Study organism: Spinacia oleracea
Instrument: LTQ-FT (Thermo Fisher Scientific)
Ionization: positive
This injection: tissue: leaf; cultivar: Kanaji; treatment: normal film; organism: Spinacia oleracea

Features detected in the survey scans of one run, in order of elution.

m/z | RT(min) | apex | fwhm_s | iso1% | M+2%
368.553 | 27.43 | 9.6e3 | 51 | - | -
691.023 | 27.46 | 2.7e4 | 24 | - | -
614.244 | 27.46 | 2.6e4 | 11 | - | -
552.823 | 27.46 | 2.0e4 | 28 | - | -
460.687 | 27.46 | 1.2e4 | 11 | - | -
1006.650 | 27.46 | 9.4e3 | 9 | - | -
789.735 | 27.49 | 2.1e4 | 24 | - | -
1105.608 | 27.49 | 1.6e4 | 17 | - | -
345.061 | 27.49 | 1.6e4 | 10 | - | -
521.065 | 27.49 | 1.5e4 | 7 | - | -
394.871 | 27.49 | 1.3e4 | 39 | - | -
691.010 | 27.49 | 1.0e4 | 16 | - | -
614.229 | 27.49 | 1.0e4 | 9 | - | -
425.241 | 27.49 | 9.7e3 | 10 | - | -
502.556 | 27.49 | 9.7e3 | 9 | - | -
347.072 | 27.49 | 7.3e3 | 10 | - | -
1174.760 | 27.49 | 7.0e3 | 12 | - | -
614.255 | 27.51 | 2.6e4 | 10 | - | -
552.834 | 27.51 | 2.4e4 | 12 | - | -
789.749 | 27.51 | 2.2e4 | 14 | - | -
394.884 | 27.51 | 2.0e4 | 12 | - | -
425.258 | 27.51 | 1.8e4 | 14 | - | -
460.694 | 27.51 | 1.8e4 | 12 | - | -
520.588 | 27.51 | 1.8e4 | 10 | - | -
1105.634 | 27.51 | 1.7e4 | 24 | - | -
921.370 | 27.51 | 1.7e4 | 21 | - | -
368.558 | 27.51 | 1.4e4 | 10 | - | -
1382.025 | 27.51 | 1.3e4 | 24 | - | -
261.048 | 27.51 | 1.2e4 | 12 | - | -
309.998 | 27.51 | 1.1e4 | 34 | - | -
932.067 | 27.51 | 9.9e3 | 14 | - | -
173.698 | 27.51 | 8.0e3 | 10 | - | -
345.522 | 27.51 | 8.0e3 | 7 | - | -
1006.509 | 27.51 | 7.6e3 | 9 | - | -
552.826 | 27.54 | 2.0e4 | 19 | - | -
1129.371 | 27.54 | 1.9e4 | 17 | 75 | -
394.879 | 27.54 | 1.7e4 | 14 | - | -
425.253 | 27.54 | 1.6e4 | 16 | - | -
521.067 | 27.54 | 1.3e4 | 8 | - | -
1070.458 | 27.54 | 1.2e4 | 15 | 103 | -
